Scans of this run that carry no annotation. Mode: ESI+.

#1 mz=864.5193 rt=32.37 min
# MZ intensity
341.3314 60
395.3665 10
439.4579 100
449.4175 8
453.4916 9
479.4564 23
485.5025 50
491.4445 12
511.5754 8
562.4629 11
580.4073 15
591.4595 6
626.4203 16
646.6081 8
657.5300 6
705.7241 6
723.5753 33
766.6443 7
805.6211 40
806.7059 6
828.6778 8
846.6160 82

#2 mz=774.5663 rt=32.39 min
# MZ intensity
184.0357 18
339.3961 1
490.4611 1
516.4243 1
519.5632 1
534.4824 20
591.6147 1
594.5463 1
615.6158 2
631.8934 1
633.6281 8
634.7130 4
656.4721 1
674.5983 6
714.8002 5
715.6896 7
731.7137 1
732.6057 1
738.6496 3
756.6758 100
757.8126 1

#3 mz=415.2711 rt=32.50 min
# MZ intensity
171.0051 6
172.0082 3
189.0156 12
190.0188 8
301.1405 35
302.1441 68
303.1466 17
415.2719 100

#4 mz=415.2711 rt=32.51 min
# MZ intensity
136.9814 6
190.0789 8
221.1784 4
239.2099 4
256.2820 4
269.2444 5
271.2912 7
287.1875 5
301.2085 43
302.3091 100
303.1968 51
315.1778 4
327.2782 4
330.3947 10
355.1926 13
356.0129 6
369.4521 11
371.3099 7
379.4259 4
397.4684 73
398.4591 26
406.4687 9

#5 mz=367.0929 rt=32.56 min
# MZ intensity
81.0258 2
109.1268 4
138.1412 3
147.1715 3
149.1255 2
159.1156 2
171.1219 2
177.1788 4
179.1231 4
203.1065 2
219.2527 2
223.1952 6
255.2679 3
279.3289 2
307.2793 100
309.1694 19
313.0271 5
325.3536 43
331.2451 2
335.3357 2
338.3130 2
340.1816 12

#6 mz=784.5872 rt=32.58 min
# MZ intensity
183.9613 100
184.8746 5
407.0726 5
424.3112 9
502.3906 11
599.5755 6
601.6310 4
642.7404 4
643.6979 25
644.5939 4
660.6709 4
661.6270 7
697.8891 5
724.6046 11
725.6135 33
726.5490 5
741.8074 6
743.9134 4
748.7761 4
758.4597 5
766.6232 44
767.5862 16

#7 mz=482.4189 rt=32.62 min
# MZ intensity
144.0665 9
157.0679 19
209.1997 10
227.1798 15
241.2085 20
255.1760 24
269.2276 43
283.1873 34
284.3042 9
297.1875 32
303.3235 28
311.2245 46
325.3362 33
339.2481 38
341.3474 11
353.3204 25
367.3635 17
368.4182 10
381.4201 9
423.3634 100
464.3875 53
465.4496 58

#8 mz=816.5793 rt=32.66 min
# MZ intensity
184.0111 21
425.4930 2
480.5164 2
517.5695 1
576.5045 2
631.7690 4
639.6988 2
642.5189 1
657.6402 8
660.5134 1
675.6769 19
676.6100 30
716.6229 43
717.3195 1
737.6844 2
755.6982 5
757.7511 3
780.7395 17
782.7781 3
784.7905 2
798.6917 100
799.8377 5

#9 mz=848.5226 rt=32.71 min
# MZ intensity
117.9507 2
119.0765 2
155.0108 3
173.0808 13
184.0729 100
194.1545 2
199.9209 2
294.3153 5
297.1310 3
341.3041 24
377.2513 2
392.2918 14
416.0360 3
439.3512 3
574.9102 3
614.0390 2
654.1282 3
657.6269 3
665.5185 4
737.8538 2

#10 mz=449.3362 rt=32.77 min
# MZ intensity
121.0942 6
123.0999 8
144.9819 6
165.0164 6
292.2339 9
295.0742 5
339.3087 6
344.3367 7
375.2363 15
389.2634 100
395.9570 8
406.3249 9
407.3567 15
408.3040 9
413.4803 11
417.3913 11
423.1558 5
426.1857 6
431.4616 90
432.4481 17
433.3241 12
440.9351 18

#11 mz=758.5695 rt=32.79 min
# MZ intensity
184.0386 100
445.2676 2
480.5002 2
502.5413 2
503.3455 3
518.5483 2
575.8174 4
617.7355 12
618.5949 3
635.6808 2
673.3049 1
677.1185 2
682.8776 2
699.4806 15
714.7915 1
716.0347 2
722.7103 4
723.5020 2
726.7416 1
740.6981 33
741.7659 2
749.8203 2

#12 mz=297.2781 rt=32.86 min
# MZ intensity
97.0792 4
111.1435 11
141.1128 13
184.9931 13
195.1693 9
197.1862 21
201.2485 12
209.1400 7
213.1915 10
219.2723 24
223.2645 19
236.9210 26
238.1694 15
239.2241 23
251.3089 100
255.2722 69
256.1249 21
261.2529 27
269.2706 28

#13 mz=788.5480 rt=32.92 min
# MZ intensity
184.0009 100
184.9388 4
266.3093 5
364.3771 11
368.4217 2
389.3747 3
461.3247 2
522.5270 3
548.3450 5
603.7282 36
616.5881 2
647.6138 21
688.2576 3
711.6538 4
729.6826 12
736.5826 5
752.6326 3
753.7077 2
754.6882 3
756.7936 4
770.6018 47
771.4421 6

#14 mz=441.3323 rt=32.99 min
# MZ intensity
100.0031 13
128.8963 18
167.1672 15
185.1581 19
217.0768 17
269.2381 25
283.3260 34
289.1727 12
295.3039 19
296.3404 17
298.6723 16
315.2629 43
329.4045 16
381.3734 52
382.3155 28
389.6838 17
399.4072 24
403.2941 18
423.4363 100
424.4724 66
428.0074 29
432.4561 18

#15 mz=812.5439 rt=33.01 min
# MZ intensity
184.0482 33
208.0317 6
364.3929 5
421.2931 4
459.4402 4
461.3646 3
605.7481 4
627.6943 41
629.6361 5
653.8403 5
671.6553 16
725.8268 6
751.6537 5
752.8332 11
753.6285 28
754.5567 6
768.6317 6
769.6007 4
776.6929 7
780.6387 3
794.7019 100
795.7426 9

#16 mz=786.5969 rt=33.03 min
# MZ intensity
183.9816 100
185.0647 4
337.2849 5
341.3486 3
378.4147 3
520.3993 3
522.5670 2
601.5926 80
602.6860 3
614.9148 2
644.5419 5
645.6218 66
662.6202 3
688.9100 4
706.2053 3
727.6997 4
728.7968 3
742.6293 4
743.6075 9
768.6730 35
769.7212 7
786.5890 9

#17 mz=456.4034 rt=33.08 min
# MZ intensity
97.1239 1
125.1083 1
249.9300 1
271.2490 1
295.3174 12
313.3496 2
396.4509 4
397.4135 100
398.4777 12
438.5319 2
439.4442 5

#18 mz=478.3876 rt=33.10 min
# MZ intensity
126.1241 4
128.0178 22
184.1916 11
348.1552 6
362.4150 4
408.1273 10
408.8393 8
418.3267 28
419.4908 100
420.7423 4
437.3478 4
442.3862 5
443.4231 9
448.4124 12
449.3710 5
452.3586 10
453.4240 5
455.4729 13
459.8315 5
460.4504 54
461.4893 52
469.9163 6

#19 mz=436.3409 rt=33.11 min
# MZ intensity
98.9837 38
99.0601 33
117.9382 37
124.9998 71
147.8195 31
149.0231 100
184.0721 70
214.8234 35
227.2851 35
376.2103 38

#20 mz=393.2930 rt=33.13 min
# MZ intensity
121.1004 2
146.1478 2
149.0230 21
150.0263 14
151.0278 6
158.0485 2
181.2245 2
189.1376 2
221.2676 2
241.7790 2
269.3271 2
280.9042 2
281.1714 14
294.3149 13
295.3181 5
333.2632 60
334.2655 7
351.2737 57
352.2744 6
369.2804 3
393.2964 100

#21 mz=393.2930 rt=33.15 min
# MZ intensity
72.0820 4
113.1337 8
114.1010 6
148.9645 33
149.9742 39
150.9697 24
167.0366 5
168.0425 13
169.0430 7
260.8816 3
279.3029 3
280.2359 29
281.1721 34
297.2685 3
302.3679 5
333.3274 100
334.4143 16
347.2813 4
349.3063 4
351.3259 18
375.3637 27
383.8190 4

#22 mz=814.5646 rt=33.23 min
# MZ intensity
183.9775 25
341.3047 3
459.2613 4
461.3156 3
574.4808 3
629.7315 11
637.4836 3
642.5999 3
655.5774 16
664.5527 3
673.5908 67
674.5298 8
714.6381 14
735.5544 4
737.4244 3
753.6254 3
755.8284 3
771.6164 5
778.7158 12
780.7535 10
796.6135 100
797.5927 6

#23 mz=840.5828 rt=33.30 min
# MZ intensity
183.9935 14
392.4149 6
574.4469 3
596.4733 2
655.6602 25
663.6993 4
681.6354 3
699.6907 26
700.5818 16
717.8018 4
740.6117 36
755.5043 3
775.7036 3
780.5134 4
781.6884 18
782.5906 2
797.6961 8
801.5279 2
804.6925 19
808.5297 3
822.6284 100
823.3749 3

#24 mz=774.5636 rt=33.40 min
# MZ intensity
183.9531 22
339.3456 2
385.2964 1
390.2194 1
516.4517 3
534.3818 15
589.6087 1
615.6755 2
633.6852 6
634.5413 11
656.4523 1
674.5124 33
675.1274 2
714.6454 2
738.8219 2
740.3026 2
756.5984 100
757.2427 3
757.8672 3

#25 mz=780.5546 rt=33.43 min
# MZ intensity
184.0153 100
184.9624 2
411.4603 3
512.3520 2
520.7187 3
597.7103 11
638.6849 2
639.6640 52
656.8349 3
668.2173 2
683.5127 2
719.4954 2
720.5232 4
721.6870 55
722.6162 5
736.1122 3
737.2543 3
761.8590 4
762.7122 42
763.4715 3
764.8038 2
772.3694 2

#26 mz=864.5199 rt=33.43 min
# MZ intensity
99.0437 11
123.1178 3
151.1113 13
165.9270 4
173.0799 7
179.8126 4
184.0729 100
205.1352 5
237.9993 4
267.2688 5
310.3113 8
341.3040 32
395.3170 10
439.3415 84
505.2180 4
556.7836 4
561.0556 4
681.4991 19
696.0552 4
719.1092 4
783.2399 4
842.8330 4

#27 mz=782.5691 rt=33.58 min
# MZ intensity
184.0327 100
184.8760 4
337.3770 2
481.8864 3
514.5278 3
526.4661 2
542.5683 3
544.5591 36
599.7217 16
615.8574 5
623.7365 4
641.7463 46
649.4898 3
658.6766 2
659.6912 4
695.6441 2
697.5232 3
722.7666 4
723.7593 77
738.7105 3
746.6773 2
764.8284 48

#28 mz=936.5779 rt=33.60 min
# MZ intensity
467.4871 32
612.6588 20
634.6895 21
652.2682 41
747.9398 39
776.9163 21
782.6576 22
794.4044 21
796.7740 24
851.9231 62
854.8904 26
855.6688 29
874.7260 25
876.6514 78
877.7926 81
882.5923 26
891.0586 90
892.1264 29
905.0174 26
915.1633 26
918.7108 100
919.7505 46

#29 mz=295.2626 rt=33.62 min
# MZ intensity
111.1056 1
139.1316 2
143.1756 2
149.0282 2
153.1433 2
157.1487 2
165.1283 2
171.1496 4
179.1455 2
183.0691 3
185.1402 2
211.2401 2
213.1972 4
221.2111 2
225.2615 3
239.2391 4
245.2435 16
249.1692 1
263.2297 100
265.7073 2
277.2870 13
278.1202 2

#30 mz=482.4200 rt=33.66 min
# MZ intensity
227.2050 15
241.1015 11
255.1380 7
269.2445 18
283.1843 35
297.1925 18
303.2789 22
311.2946 13
321.3346 42
325.1913 25
339.3122 30
353.3718 10
367.4440 8
381.4530 6
422.1240 15
423.4691 100
424.4985 13
447.3793 6
452.7183 7
464.3711 74
465.5124 77
472.8707 6

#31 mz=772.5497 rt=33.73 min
# MZ intensity
184.0150 77
364.2952 4
409.3433 6
486.3423 3
504.3635 4
532.3998 5
587.5101 3
613.7721 3
631.5937 34
632.5191 5
634.7488 3
654.6175 7
674.7695 5
695.6474 3
713.6098 7
729.4309 6
736.6835 8
737.7088 4
750.4402 3
754.6250 100
755.7611 11
762.5151 3

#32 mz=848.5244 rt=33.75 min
# MZ intensity
184.1240 12
313.0524 9
341.3721 28
392.3663 37
457.4288 8
477.5015 12
582.3573 10
607.5798 10
610.6282 12
630.6308 9
663.8472 36
678.8384 9
707.8550 12
761.5642 22
780.7025 7
788.7271 7
789.7647 29
798.7894 8
805.6948 11
816.8080 12
830.8433 100
831.7746 7

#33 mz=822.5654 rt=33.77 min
# MZ intensity
184.0201 27
341.3334 5
392.3511 8
413.2821 4
431.3805 12
573.4982 4
582.3571 12
619.7051 6
637.7536 56
639.6750 15
650.5967 5
663.5314 8
681.5933 17
698.7508 5
704.6353 4
724.6738 11
763.5408 100
764.5364 28
779.6482 10
786.6364 10
790.6407 5
804.6265 89

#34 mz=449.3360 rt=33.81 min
# MZ intensity
125.0494 6
151.1350 9
171.0916 7
261.3038 9
307.1065 8
320.3534 12
361.1486 8
365.3755 11
370.4020 8
388.4235 9
389.3616 13
391.3224 15
393.2820 11
402.0981 8
404.8716 15
413.4993 19
414.3559 14
423.1363 10
431.4505 100
432.5070 29
433.1911 7
434.0925 15

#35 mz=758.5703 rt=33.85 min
# MZ intensity
183.9534 100
184.9438 1
259.2921 1
351.2599 1
392.2970 2
393.3343 1
429.1490 2
492.3895 1
496.5011 2
502.4570 3
503.4594 1
520.4432 9
575.7114 1
599.6245 6
616.4561 2
617.6287 12
635.6556 4
699.8297 4
722.6987 2
723.6127 2
739.9727 1
740.6168 25

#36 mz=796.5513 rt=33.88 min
# MZ intensity
184.0307 100
341.4180 2
364.3835 4
389.3764 2
420.5037 3
517.8019 2
528.2328 3
532.5439 3
556.2542 5
611.6050 5
613.6782 11
637.7538 5
640.5503 3
655.6484 37
715.5186 2
735.6551 4
736.7005 10
737.6147 43
738.8641 2
760.7097 11
764.5087 4
778.6683 99

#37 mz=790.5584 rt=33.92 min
# MZ intensity
184.0254 19
464.2870 1
550.3972 2
604.2829 2
605.6354 100
617.6436 1
618.7469 2
631.6494 3
649.7228 17
650.6490 6
690.6968 5
729.5366 1
730.8678 2
731.7574 3
732.8001 2
746.7341 1
747.9319 2
754.6058 2
756.6780 3
758.4999 5
772.6983 26
773.6397 7

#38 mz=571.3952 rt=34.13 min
# MZ intensity
203.1170 46
243.2682 9
339.2681 9
366.7039 9
384.8561 11
413.4221 12
427.7969 11
444.0832 28
446.0523 15
459.3747 12
495.4568 9
511.2060 27
513.2901 10
527.4429 8
534.7289 27
552.3910 14
553.5310 100
554.5114 61
561.7160 8
562.9052 57
563.6163 10
565.6093 13

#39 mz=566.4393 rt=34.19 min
# MZ intensity
197.1951 6
202.1648 6
238.1907 14
370.3023 6
425.3914 9
429.4917 100
430.4770 8
433.6787 15
491.3118 20
506.3123 28
507.4312 20
508.5651 17
522.1257 6
523.1648 7
524.4854 10
529.8497 9
534.2863 11
541.3723 6
544.0052 29
548.3846 67
549.4736 46
557.3206 7

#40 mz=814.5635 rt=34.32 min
# MZ intensity
183.9601 29
184.9792 2
341.3672 5
390.4629 2
530.3409 2
544.4388 2
629.6543 16
634.6225 7
655.7290 8
660.6398 2
673.5970 27
674.6107 41
690.7120 2
714.7164 6
754.7282 4
755.6705 8
764.6516 2
771.5836 2
778.7193 8
780.6689 5
796.6462 100
797.6716 3

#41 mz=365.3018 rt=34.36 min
# MZ intensity
82.8807 2
97.0686 3
123.0844 6
141.1763 8
145.0813 8
229.0487 3
233.9870 8
235.1581 2
260.2841 5
261.3175 3
277.1804 6
305.1662 32
305.8638 4
307.2601 6
307.9318 4
319.3679 2
321.3526 3
339.0298 15
344.4125 7
347.3533 100
348.2447 16
355.8499 10

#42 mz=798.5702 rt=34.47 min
# MZ intensity
184.0471 18
389.4389 2
392.3995 8
407.3254 12
530.4512 2
532.3538 2
540.4899 2
558.5396 8
613.8532 2
639.7128 3
657.6000 17
658.6768 2
670.6362 1
680.6603 6
698.6689 4
738.0071 2
739.6400 5
754.8716 2
755.7488 2
762.6207 10
780.7122 100
781.6334 3

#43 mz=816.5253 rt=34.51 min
# MZ intensity
184.0269 13
341.4046 6
392.3820 9
407.3314 3
517.5170 4
548.4611 3
631.6887 6
639.6227 11
642.5222 11
657.6453 11
675.6701 28
676.6638 13
716.6879 6
737.7553 3
755.6675 10
757.6439 5
762.6802 4
764.6615 3
780.6483 18
782.7528 12
798.6608 100
799.7430 5

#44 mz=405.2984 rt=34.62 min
# MZ intensity
85.0948 25
113.0396 44
127.0952 37
141.1171 39
149.0721 28
167.0430 16
223.2702 9
233.1865 11
247.2229 76
251.2971 17
261.2112 39
265.2610 61
275.0941 27
279.2040 27
289.2406 49
293.3253 43
307.2780 29
321.1866 7
335.3728 11
345.3170 23
370.1726 8
387.4278 100

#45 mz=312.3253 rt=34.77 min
# MZ intensity
82.9746 1
97.1143 5
118.1079 3
123.1045 12
135.1450 4
153.1071 3
183.1299 4
186.0979 8
193.0606 2
228.1881 2
252.1062 8
266.2987 9
268.1501 3
277.3066 4
283.2936 10
294.2944 100
295.3088 22

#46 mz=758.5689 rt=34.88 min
# MZ intensity
183.9802 100
281.1285 2
299.1830 1
366.0343 3
367.3332 2
478.4181 2
496.4139 3
502.3416 2
503.2184 2
504.4987 1
520.3920 11
575.6668 2
578.4847 2
599.6456 2
617.6260 12
618.5826 2
686.9775 2
698.6602 2
699.5930 2
700.5428 1
740.6498 11
741.5492 2

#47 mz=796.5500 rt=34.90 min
# MZ intensity
184.0197 100
185.0460 3
390.4618 2
459.2021 2
500.4072 3
517.1172 2
520.4623 4
551.9759 3
611.7789 3
613.6814 19
637.6945 7
655.6353 82
656.7012 2
673.6939 5
696.6718 4
698.8097 4
736.7911 4
737.6711 99
738.6973 11
753.7327 4
778.6561 76
779.8160 9

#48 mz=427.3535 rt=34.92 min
# MZ intensity
111.0714 6
129.0681 10
151.0922 2
175.1039 3
185.1506 8
205.2620 2
237.2251 2
241.2444 3
254.7836 3
269.2174 100
287.2053 20
297.2725 8
311.3327 6
312.2922 3
313.6826 2
315.3939 17
328.3175 2
339.3108 2
366.0514 3
367.4095 9
408.9240 5
410.3577 10

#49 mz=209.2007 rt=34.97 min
# MZ intensity
100.0558 3
135.0825 7
138.9990 16
148.9503 11
150.1248 16
165.1171 3
167.0648 9
168.0308 27
179.0023 12
181.1756 8
191.1407 100
192.0825 16

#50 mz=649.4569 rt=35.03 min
# MZ intensity
184.0918 71
185.0724 35
253.2585 30
261.1270 27
365.3110 47
464.2638 34
469.4443 24
473.4887 27
495.3793 25
505.4965 28
517.5369 53
551.5070 53
589.4892 100
590.3052 27
591.6171 50
607.7100 25
618.5054 31
627.2803 24
630.3354 25
631.5319 71
632.7916 35
634.4934 64

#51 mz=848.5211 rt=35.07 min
# MZ intensity
184.0554 6
201.0456 3
341.3575 11
342.1716 4
392.3469 84
481.5630 5
564.5533 6
580.4503 6
602.4091 5
610.5756 3
654.5049 3
663.7086 11
665.5544 5
671.2887 3
676.6287 3
707.7288 11
750.6144 4
789.6725 9
798.7452 6
812.7776 5
816.6752 8
830.6675 100

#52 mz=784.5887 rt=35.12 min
# MZ intensity
183.9978 100
185.0418 3
361.3028 19
375.4412 2
392.3778 2
424.4009 14
502.4687 7
579.7769 3
599.7515 4
601.5771 7
625.6962 3
641.6784 2
642.5929 3
643.6956 20
661.8320 3
686.7903 2
724.5899 3
725.7418 14
748.7205 3
766.0538 3
766.7343 24
767.7041 7

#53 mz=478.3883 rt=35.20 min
# MZ intensity
151.0329 5
241.2833 6
254.1121 4
337.3842 15
339.2585 9
345.0882 4
406.4261 8
418.2768 18
419.3394 60
421.3417 8
423.2835 5
424.4209 4
433.5312 4
435.4700 7
436.2921 9
442.5336 24
443.5009 21
446.4854 10
450.7578 5
454.3248 6
460.4802 100
469.9379 13

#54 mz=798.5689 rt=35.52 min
# MZ intensity
183.9986 36
184.9555 2
389.3707 3
390.3207 2
392.2727 6
407.3763 7
540.5735 2
558.4359 17
613.6600 2
615.6877 2
639.7473 5
657.6265 22
658.6232 10
680.6368 2
698.6125 46
737.6763 2
739.7015 8
740.5812 2
755.6927 2
762.7419 7
780.6658 100
781.7829 4

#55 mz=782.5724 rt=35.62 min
# MZ intensity
184.0487 100
391.2106 2
392.4796 3
393.3887 4
516.4987 6
526.6575 2
544.4567 13
598.0354 3
599.6406 16
623.4374 4
641.6614 88
642.7304 3
658.7110 2
659.6673 2
664.5822 2
722.2682 4
723.6259 73
724.7235 5
739.5902 3
746.8021 7
764.6465 55
765.6053 5

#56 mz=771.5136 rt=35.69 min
# MZ intensity
184.0672 7
288.3222 3
295.0755 3
337.3250 100
390.1943 6
575.1945 2
576.5153 2
599.7407 11
615.5831 3
617.7773 3
630.6203 4
637.8312 3
647.7579 2
673.6071 15
679.7933 3
711.3642 6
712.6319 8
713.9103 6
715.6694 2
735.7474 5
753.6583 56
754.5451 2

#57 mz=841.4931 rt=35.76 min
# MZ intensity
91.0539 3
95.0850 3
119.0860 3
120.9659 44
131.0844 3
184.0730 53
185.0765 5
195.0025 11
213.0000 3
337.2733 100
351.2163 15
359.2556 20
385.2731 72
407.2549 81
425.2656 4
439.2100 16
457.2305 52
487.2089 48
505.2313 74
531.2592 3
657.5124 3
658.5082 7

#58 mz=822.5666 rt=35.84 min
# MZ intensity
184.0729 100
185.0766 3
221.8463 1
638.4894 1
639.4938 32
663.4630 1
681.5057 4
761.4586 1
763.4849 14
779.4874 3
822.5638 8

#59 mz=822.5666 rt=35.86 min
# MZ intensity
184.0735 15
431.4337 4
582.5289 3
609.2985 2
619.8326 2
637.7756 6
639.6530 13
644.6592 4
650.7286 3
663.5805 5
681.8483 16
763.0173 13
763.6821 100
764.7170 3
772.7553 3
778.4823 4
779.7850 12
786.7311 7
790.9059 4
804.6849 75
805.6225 3
814.1060 2

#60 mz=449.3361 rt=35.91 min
# MZ intensity
151.1024 5
177.2285 5
184.1606 12
188.9114 9
203.1223 7
249.0425 5
271.2820 5
293.1351 4
321.2716 7
323.3191 10
375.4388 4
389.4711 14
390.2375 7
391.1247 9
407.0780 5
408.0935 5
408.9693 5
413.4467 6
423.0136 7
431.4513 100
433.2273 14
440.3745 6

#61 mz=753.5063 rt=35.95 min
# MZ intensity
263.2634 7
337.3828 66
392.4152 13
393.4000 10
473.4302 5
489.4138 5
507.5740 6
525.5276 5
567.5818 6
581.6289 4
599.6828 22
611.6893 5
612.6221 44
625.5416 5
629.6610 7
655.7228 8
661.5878 30
679.5890 51
694.6070 14
697.6714 48
735.6489 100
736.6763 7

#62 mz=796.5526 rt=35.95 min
# MZ intensity
104.1065 2
124.9998 1
146.9815 3
184.0730 100
185.0762 2
613.4791 28
655.4897 2
737.4706 11
796.5461 6

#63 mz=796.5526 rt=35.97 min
# MZ intensity
184.0025 23
360.1121 2
361.2956 2
442.3942 1
457.3719 2
458.5406 5
459.3141 4
460.3618 2
542.3422 1
613.6252 17
624.4681 1
655.6182 12
698.6978 2
722.6627 2
737.5604 100
738.5830 10
753.5700 2
760.6547 2
764.1757 2
767.5507 1
778.6918 29
779.7400 2

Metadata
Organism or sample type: Papio anubis
Instrument: LTQ Orbitrap Velos (Thermo Scientific)
Study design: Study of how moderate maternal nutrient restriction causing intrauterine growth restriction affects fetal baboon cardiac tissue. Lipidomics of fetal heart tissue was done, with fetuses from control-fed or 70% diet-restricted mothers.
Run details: material: fetal cardiac tissue
Dataset: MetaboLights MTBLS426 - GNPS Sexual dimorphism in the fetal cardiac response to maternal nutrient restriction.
